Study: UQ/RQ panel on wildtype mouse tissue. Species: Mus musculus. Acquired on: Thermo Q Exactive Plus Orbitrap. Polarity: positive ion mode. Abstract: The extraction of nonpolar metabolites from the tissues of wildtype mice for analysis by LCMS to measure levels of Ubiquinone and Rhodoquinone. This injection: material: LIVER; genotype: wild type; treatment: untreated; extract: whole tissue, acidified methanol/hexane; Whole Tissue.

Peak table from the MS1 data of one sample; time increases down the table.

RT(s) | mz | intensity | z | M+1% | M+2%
493 | 621.438 | 2.8e4 | - | - | -
493 | 785.573 | 2.8e4 | - | - | -
493 | 787.586 | 2.6e4 | - | - | -
493 | 657.510 | 2.3e4 | - | - | -
493 | 775.574 | 2.2e4 | - | - | -
493 | 795.596 | 1.9e4 | - | - | -
493 | 859.684 | 1.8e4 | - | - | -
493 | 659.530 | 1.8e4 | - | - | -
493 | 730.564 | 1.8e4 | - | - | -
493 | 759.565 | 1.7e4 | - | - | -
493 | 930.684 | 1.7e4 | - | - | -
493 | 788.604 | 1.7e4 | - | - | -
493 | 771.608 | 1.6e4 | - | - | -
493 | 693.476 | 1.5e4 | - | - | -
493 | 821.619 | 1.4e4 | - | - | -
493 | 758.574 | 1.4e4 | - | - | -
493 | 879.649 | 3.4e4 | - | - | -
493 | 630.623 | 2.2e4 | - | - | -
493 | 781.582 | 1.5e4 | - | - | -
493 | 839.666 | 3.0e4 | - | - | -
493 | 880.625 | 2.3e4 | - | - | -
493 | 601.521 | 1.7e4 | - | - | -
493 | 827.603 | 1.7e4 | - | - | -
493 | 632.648 | 1.7e4 | - | - | -
493 | 648.480 | 1.7e4 | - | - | -
493 | 902.694 | 1.6e4 | - | - | -
493 | 628.606 | 1.6e4 | - | - | -
493 | 877.731 | 1.4e4 | - | - | -
493 | 789.586 | 1.4e4 | - | - | -
493 | 945.726 | 2.6e4 | - | - | -
493 | 864.647 | 1.8e4 | - | - | -
493 | 773.572 | 2.5e4 | - | - | -
493 | 842.692 | 2.0e4 | 1 | 73 | -
493 | 950.682 | 1.8e4 | - | - | -
493 | 732.551 | 1.7e4 | - | - | -
493 | 900.800 | 1.6e4 | - | - | -
494 | 631.569 | 1.9e4 | - | - | -
494 | 673.494 | 1.9e4 | - | - | -
494 | 621.431 | 2.4e4 | - | - | -
494 | 649.454 | 2.4e4 | 1 | 45 | -
494 | 641.368 | 1.9e4 | - | - | -
494 | 853.615 | 1.8e4 | - | - | -
494 | 810.555 | 1.6e4 | - | - | -
494 | 942.733 | 1.4e4 | - | - | -
494 | 789.604 | 1.4e4 | - | - | -
494 | 635.461 | 2.0e4 | - | - | -
494 | 605.417 | 1.8e4 | - | - | -
494 | 614.488 | 1.8e4 | - | - | -
494 | 767.529 | 1.4e4 | - | - | -
494 | 793.588 | 1.4e4 | - | - | -
494 | 659.512 | 1.4e4 | - | - | -
495 | 716.557 | 1.5e4 | - | - | -
495 | 660.491 | 1.4e4 | - | - | -
495 | 899.739 | 2.9e4 | - | - | -
495 | 671.472 | 2.2e4 | - | - | -
495 | 631.478 | 1.8e4 | - | - | -
495 | 952.775 | 1.8e4 | - | - | -
495 | 904.831 | 1.7e4 | - | - | -
495 | 843.719 | 1.7e4 | - | - | -
495 | 797.552 | 1.7e4 | - | - | -
495 | 605.546 | 1.6e4 | - | - | -
495 | 648.464 | 1.5e4 | - | - | -
495 | 969.728 | 1.4e4 | - | - | -
495 | 747.543 | 1.4e4 | - | - | -
495 | 879.650 | 3.0e4 | - | - | -
495 | 658.514 | 2.2e4 | - | - | -
495 | 835.586 | 1.7e4 | - | - | -
495 | 730.563 | 1.5e4 | - | - | -
495 | 675.504 | 1.4e4 | - | - | -
495 | 823.597 | 1.4e4 | - | - | -
495 | 928.742 | 2.0e4 | - | - | -
495 | 967.724 | 1.7e4 | - | - | -
495 | 757.573 | 1.6e4 | - | - | -
495 | 687.445 | 1.5e4 | - | - | -
495 | 672.531 | 2.1e4 | - | - | -
495 | 842.703 | 2.1e4 | - | - | -
495 | 947.707 | 2.0e4 | - | - | -
495 | 928.711 | 1.7e4 | - | - | -
495 | 963.707 | 1.6e4 | - | - | -
495 | 944.732 | 1.3e4 | - | - | -
495 | 705.508 | 1.7e4 | - | - | -
495 | 792.594 | 1.3e4 | - | - | -
496 | 688.532 | 1.9e4 | - | - | -
496 | 942.717 | 1.7e4 | - | - | -
496 | 660.500 | 1.3e4 | - | - | -
496 | 675.498 | 1.8e4 | - | - | -
496 | 659.517 | 1.5e4 | - | - | -
496 | 952.781 | 1.9e4 | - | - | -
496 | 944.713 | 1.6e4 | - | - | -
496 | 797.570 | 1.6e4 | - | - | -
496 | 950.696 | 1.4e4 | - | - | -
496 | 861.621 | 1.3e4 | - | - | -
496 | 633.449 | 1.3e4 | - | - | -
497 | 903.665 | 1.9e4 | - | - | -
497 | 764.523 | 1.4e4 | - | - | -
497 | 888.748 | 1.3e4 | - | - | -
497 | 738.509 | 1.9e4 | 1 | 59 | -
497 | 764.529 | 1.6e4 | - | - | -
497 | 859.673 | 1.3e4 | - | - | -
498 | 853.616 | 1.6e4 | - | - | -
498 | 941.732 | 3.2e4 | - | - | -
498 | 890.672 | 2.6e4 | - | - | -
498 | 903.644 | 2.2e4 | - | - | -
498 | 825.594 | 1.8e4 | - | - | -
498 | 880.656 | 2.0e4 | - | - | -
498 | 675.505 | 1.7e4 | - | - | -
498 | 810.555 | 1.5e4 | - | - | -
498 | 900.775 | 1.5e4 | - | - | -
498 | 874.792 | 1.4e4 | - | - | -
498 | 786.596 | 1.4e4 | - | - | -
498 | 783.730 | 1.4e4 | - | - | -
498 | 792.594 | 1.3e4 | - | - | -
498 | 899.747 | 3.1e4 | - | - | -
498 | 644.502 | 2.5e4 | - | - | -
498 | 688.524 | 2.0e4 | - | - | -
498 | 630.626 | 1.9e4 | - | - | -
498 | 829.615 | 1.5e4 | - | - | -
498 | 751.532 | 1.4e4 | - | - | -
498 | 879.625 | 3.2e4 | - | - | -
498 | 927.728 | 3.1e4 | - | - | -
498 | 863.651 | 3.0e4 | - | - | -
498 | 947.689 | 2.4e4 | - | - | -
498 | 773.566 | 2.4e4 | - | - | -
498 | 837.605 | 2.4e4 | - | - | -
498 | 759.565 | 2.1e4 | - | - | -
498 | 657.508 | 2.1e4 | - | - | -
498 | 872.760 | 2.0e4 | - | - | -
498 | 928.713 | 1.9e4 | - | - | -
498 | 757.583 | 1.8e4 | - | - | -
498 | 821.613 | 1.7e4 | 1 | 48 | -
498 | 660.492 | 1.6e4 | - | - | -
498 | 632.648 | 1.6e4 | - | - | -
498 | 888.767 | 1.5e4 | - | - | -
499 | 785.580 | 2.2e4 | - | - | -
499 | 845.611 | 1.4e4 | - | - | -
499 | 627.464 | 1.4e4 | - | - | -
499 | 837.595 | 1.9e4 | - | - | -
499 | 954.737 | 1.3e4 | - | - | -
499 | 927.192 | 1.6e4 | - | - | -
499 | 769.592 | 1.4e4 | - | - | -
499 | 640.593 | 2.2e4 | - | - | -
499 | 793.577 | 1.8e4 | - | - | -
500 | 940.749 | 3.4e4 | - | - | -
500 | 787.593 | 2.0e4 | 1 | 79 | 80
500 | 901.670 | 1.7e4 | - | - | -
500 | 659.529 | 1.7e4 | - | - | -
500 | 653.470 | 1.6e4 | - | - | -
500 | 941.717 | 3.3e4 | - | - | -
500 | 949.695 | 2.9e4 | - | - | -
500 | 903.667 | 2.7e4 | - | - | -
500 | 785.570 | 2.6e4 | - | - | -
500 | 839.665 | 2.5e4 | - | - | -
500 | 645.448 | 2.2e4 | - | - | -
500 | 773.573 | 2.1e4 | - | - | -
500 | 856.648 | 2.1e4 | - | - | -
500 | 619.438 | 2.0e4 | - | - | -
500 | 630.620 | 2.0e4 | - | - | -
500 | 945.715 | 2.0e4 | - | - | -
500 | 847.627 | 1.9e4 | - | - | -
500 | 648.475 | 1.9e4 | - | - | -
500 | 835.589 | 1.8e4 | - | - | -
500 | 687.449 | 1.8e4 | - | - | -
500 | 861.621 | 1.7e4 | - | - | -
500 | 731.547 | 1.6e4 | - | - | -
500 | 965.719 | 1.5e4 | - | - | -
500 | 810.552 | 1.3e4 | - | - | -
500 | 749.539 | 1.3e4 | - | - | -
500 | 646.462 | 1.3e4 | - | - | -
500 | 726.457 | 2.0e4 | - | - | -
500 | 809.587 | 1.7e4 | - | - | -
500 | 767.533 | 1.5e4 | - | - | -
500 | 713.448 | 1.4e4 | - | - | -
500 | 828.617 | 1.3e4 | - | - | -
500 | 644.500 | 2.1e4 | - | - | -
500 | 900.766 | 1.9e4 | - | - | -
500 | 672.537 | 1.9e4 | - | - | -
500 | 713.433 | 1.7e4 | - | - | -
501 | 842.696 | 2.3e4 | - | - | -
501 | 900.783 | 2.1e4 | - | - | -
501 | 840.667 | 2.0e4 | - | - | -
501 | 829.618 | 1.9e4 | - | - | -
501 | 942.721 | 1.9e4 | - | - | -
501 | 944.734 | 1.8e4 | - | - | -
501 | 819.600 | 1.7e4 | - | - | -
501 | 843.718 | 1.7e4 | - | - | -
501 | 904.671 | 1.6e4 | - | - | -
501 | 959.713 | 1.5e4 | - | - | -
501 | 946.715 | 1.3e4 | - | - | -
501 | 645.455 | 1.9e4 | - | - | -
501 | 930.665 | 1.5e4 | - | - | -
501 | 950.691 | 1.9e4 | - | - | -
501 | 605.543 | 1.7e4 | - | - | -
501 | 825.580 | 1.6e4 | - | - | -
501 | 840.683 | 1.7e4 | - | - | -
501 | 877.623 | 1.4e4 | - | - | -
502 | 672.520 | 1.5e4 | - | - | -
502 | 716.552 | 1.4e4 | - | - | -
502 | 776.576 | 1.4e4 | - | - | -
502 | 944.717 | 1.7e4 | - | - | -
502 | 902.728 | 1.3e4 | - | - | -
502 | 705.509 | 1.3e4 | - | - | -
502 | 916.691 | 3.4e4 | - | - | -
502 | 629.478 | 2.9e4 | - | - | -
502 | 669.421 | 2.9e4 | - | - | -
502 | 839.672 | 2.7e4 | - | - | -
502 | 673.487 | 2.6e4 | - | - | -
502 | 858.671 | 2.4e4 | - | - | -
502 | 872.761 | 2.1e4 | - | - | -
502 | 825.593 | 2.0e4 | - | - | -
502 | 942.731 | 1.9e4 | - | - | -
502 | 757.584 | 1.9e4 | - | - | -
502 | 631.476 | 1.8e4 | - | - | -
502 | 837.587 | 1.8e4 | - | - | -
502 | 755.568 | 1.7e4 | - | - | -
502 | 747.555 | 1.6e4 | - | - | -
502 | 809.581 | 1.6e4 | - | - | -
502 | 767.537 | 1.6e4 | - | - | -
502 | 659.514 | 1.5e4 | - | - | -
502 | 765.531 | 1.5e4 | - | - | -
502 | 694.490 | 1.4e4 | - | - | -
502 | 769.573 | 1.4e4 | - | - | -
502 | 844.707 | 1.4e4 | - | - | -
502 | 847.621 | 1.3e4 | - | - | -
502 | 721.498 | 1.3e4 | - | - | -
502 | 890.664 | 3.2e4 | - | - | -
502 | 811.576 | 3.1e4 | - | - | -
502 | 773.566 | 2.5e4 | - | - | -
502 | 880.626 | 2.4e4 | - | - | -
502 | 953.725 | 2.2e4 | - | - | -
502 | 783.589 | 2.0e4 | - | - | -
502 | 775.584 | 2.0e4 | - | - | -
502 | 645.445 | 1.9e4 | - | - | -
502 | 859.688 | 1.9e4 | - | - | -
502 | 888.744 | 1.7e4 | - | - | -
502 | 948.700 | 1.7e4 | - | - | -
502 | 900.765 | 2.2e4 | - | - | -
502 | 797.570 | 1.7e4 | - | - | -
502 | 752.510 | 1.9e4 | - | - | -
503 | 877.740 | 1.7e4 | - | - | -
503 | 800.590 | 1.6e4 | - | - | -
503 | 810.555 | 1.6e4 | - | - | -
503 | 927.706 | 3.2e4 | - | - | -
503 | 879.651 | 3.1e4 | - | - | -
503 | 863.646 | 2.5e4 | 1 | 88 | -
503 | 787.587 | 2.4e4 | - | - | -
503 | 853.603 | 1.7e4 | - | - | -
503 | 793.579 | 1.6e4 | - | - | -
503 | 809.567 | 1.5e4 | - | - | -
503 | 771.603 | 1.5e4 | - | - | -
503 | 817.588 | 1.4e4 | - | - | -
503 | 812.606 | 1.4e4 | - | - | -
503 | 753.518 | 1.3e4 | - | - | -
503 | 929.666 | 3.2e4 | 1 | 58 | -
503 | 839.673 | 2.9e4 | 1 | 62 | -
503 | 801.596 | 2.9e4 | - | - | -
503 | 903.638 | 2.6e4 | - | - | -
503 | 837.608 | 2.4e4 | - | - | -
503 | 811.562 | 2.2e4 | - | - | -
503 | 645.456 | 2.2e4 | - | - | -
503 | 945.727 | 2.2e4 | - | - | -
503 | 649.454 | 2.1e4 | - | - | -
503 | 666.641 | 2.0e4 | - | - | -
503 | 842.709 | 1.9e4 | - | - | -
503 | 856.655 | 1.8e4 | - | - | -
503 | 788.610 | 1.8e4 | - | - | -
503 | 861.621 | 1.8e4 | 1 | 51 | -
503 | 819.597 | 1.7e4 | - | - | -
503 | 815.632 | 1.6e4 | - | - | -
503 | 675.499 | 1.6e4 | - | - | -
503 | 786.590 | 1.6e4 | - | - | -
503 | 674.498 | 1.5e4 | - | - | -
503 | 959.711 | 1.4e4 | 1 | 67 | 103
503 | 955.717 | 1.3e4 | - | - | -
503 | 689.525 | 1.3e4 | - | - | -
503 | 916.686 | 2.6e4 | - | - | -
503 | 677.479 | 2.3e4 | - | - | -
503 | 827.601 | 1.9e4 | - | - | -
503 | 810.568 | 1.6e4 | - | - | -
503 | 900.751 | 2.4e4 | - | - | -
503 | 639.412 | 2.0e4 | - | - | -
503 | 688.530 | 2.0e4 | - | - | -
503 | 660.497 | 1.7e4 | - | - | -
503 | 969.725 | 1.6e4 | 1 | 68 | -
504 | 641.356 | 2.6e4 | - | - | -
504 | 785.579 | 2.3e4 | - | - | -
504 | 730.564 | 1.6e4 | - | - | -
504 | 733.543 | 1.5e4 | - | - | -
504 | 950.690 | 1.4e4 | - | - | -
504 | 670.431 | 1.4e4 | - | - | -
504 | 946.729 | 1.3e4 | - | - | -
504 | 747.535 | 1.3e4 | - | - | -
504 | 661.498 | 1.3e4 | - | - | -
504 | 764.529 | 1.5e4 | - | - | -
504 | 713.429 | 1.4e4 | - | - | -
504 | 766.527 | 2.4e4 | - | - | -
504 | 900.771 | 2.4e4 | - | - | -
504 | 649.448 | 2.3e4 | - | - | -
504 | 621.437 | 2.6e4 | - | - | -
504 | 750.525 | 1.5e4 | - | - | -
505 | 655.496 | 1.9e4 | - | - | -
505 | 695.489 | 1.7e4 | - | - | -
505 | 735.525 | 1.3e4 | - | - | -
505 | 693.473 | 1.7e4 | - | - | -
505 | 672.535 | 1.7e4 | - | - | -
505 | 673.493 | 2.0e4 | - | - | -
505 | 751.533 | 1.5e4 | - | - | -
505 | 965.719 | 1.3e4 | 1 | 67 | -
505 | 900.755 | 2.3e4 | - | - | -
505 | 773.560 | 1.9e4 | - | - | -
505 | 949.696 | 1.8e4 | - | - | -
505 | 671.462 | 1.9e4 | - | - | -
505 | 759.570 | 1.5e4 | - | - | -
505 | 760.580 | 1.4e4 | - | - | -
505 | 837.594 | 2.1e4 | - | - | -
505 | 859.676 | 1.9e4 | - | - | -
506 | 632.636 | 1.5e4 | - | - | -
506 | 765.532 | 1.4e4 | - | - | -
506 | 751.521 | 1.3e4 | - | - | -
506 | 713.435 | 1.7e4 | - | - | -
506 | 617.467 | 1.4e4 | - | - | -
506 | 748.549 | 1.3e4 | - | - | -
506 | 890.665 | 2.4e4 | - | - | -
506 | 640.589 | 1.7e4 | - | - | -
506 | 853.602 | 1.6e4 | - | - | -
506 | 788.611 | 1.6e4 | 1 | 79 | -
506 | 880.656 | 2.1e4 | - | - | -
506 | 797.572 | 1.9e4 | - | - | -
506 | 835.587 | 1.6e4 | - | - | -
507 | 716.556 | 1.4e4 | - | - | -
507 | 829.635 | 1.6e4 | - | - | -
507 | 785.569 | 2.6e4 | - | - | -
507 | 900.767 | 2.5e4 | - | - | -
507 | 969.737 | 1.5e4 | - | - | -
507 | 843.714 | 1.5e4 | - | - | -
507 | 904.667 | 1.4e4 | - | - | -
507 | 955.731 | 1.3e4 | - | - | -
507 | 759.564 | 1.7e4 | - | - | -
507 | 929.677 | 3.1e4 | - | - | -
507 | 863.653 | 2.6e4 | - | - | -
507 | 799.571 | 2.4e4 | - | - | -
507 | 943.728 | 2.4e4 | - | - | -
507 | 659.529 | 1.9e4 | - | - | -
507 | 945.724 | 1.9e4 | - | - | -
507 | 649.444 | 1.8e4 | - | - | -
507 | 843.696 | 1.7e4 | - | - | -
507 | 809.571 | 1.5e4 | - | - | -
507 | 761.573 | 1.4e4 | - | - | -
507 | 926.735 | 2.2e4 | - | - | -
507 | 795.571 | 1.4e4 | - | - | -
507 | 652.451 | 1.3e4 | - | - | -
508 | 752.514 | 2.0e4 | 1 | 68 | -
508 | 730.562 | 1.6e4 | - | - | -
508 | 644.504 | 2.6e4 | - | - | -
508 | 737.548 | 2.2e4 | - | - | -
508 | 673.500 | 1.4e4 | - | - | -
508 | 906.846 | 1.3e4 | - | - | -
508 | 853.617 | 1.8e4 | - | - | -
508 | 861.614 | 1.6e4 | 1 | 84 | -
508 | 855.640 | 3.3e4 | 1 | 65 | -
508 | 811.572 | 2.9e4 | - | - | -
508 | 610.595 | 2.9e4 | - | - | -
508 | 799.577 | 2.9e4 | - | - | -
508 | 645.447 | 2.8e4 | - | - | -
508 | 773.567 | 2.8e4 | 1 | 60 | -
508 | 630.623 | 2.4e4 | - | - | -
508 | 775.577 | 2.3e4 | - | - | -
508 | 928.719 | 2.3e4 | - | - | -
508 | 641.358 | 2.2e4 | - | - | -
508 | 858.668 | 2.2e4 | - | - | -
508 | 632.641 | 2.1e4 | 1 | 40 | -
508 | 947.697 | 2.1e4 | - | - | -
508 | 797.549 | 2.0e4 | - | - | -
508 | 840.673 | 1.9e4 | - | - | -
508 | 842.688 | 1.9e4 | - | - | -
508 | 952.722 | 1.8e4 | - | - | -
508 | 950.692 | 1.8e4 | - | - | -
508 | 648.473 | 1.8e4 | - | - | -
508 | 961.713 | 1.7e4 | 1 | 52 | -
508 | 954.735 | 1.6e4 | - | - | -
508 | 902.704 | 1.5e4 | - | - | -
508 | 781.574 | 1.5e4 | - | - | -
508 | 767.537 | 1.5e4 | - | - | -
508 | 955.717 | 1.4e4 | - | - | -
508 | 851.605 | 1.4e4 | - | - | -
508 | 957.710 | 1.3e4 | - | - | -
508 | 817.594 | 1.3e4 | - | - | -
509 | 825.584 | 2.0e4 | - | - | -
509 | 859.682 | 1.9e4 | - | - | -
509 | 809.584 | 1.6e4 | - | - | -
509 | 963.724 | 1.6e4 | 1 | 62 | -
509 | 823.613 | 1.4e4 | - | - | -
509 | 792.579 | 1.4e4 | - | - | -
509 | 953.720 | 2.4e4 | - | - | -
509 | 785.566 | 2.2e4 | - | - | -
509 | 872.756 | 2.1e4 | - | - | -
509 | 793.581 | 1.6e4 | - | - | -
509 | 752.505 | 1.5e4 | - | - | -
509 | 603.447 | 1.5e4 | - | - | -
509 | 916.691 | 3.3e4 | - | - | -
509 | 810.554 | 1.6e4 | - | - | -
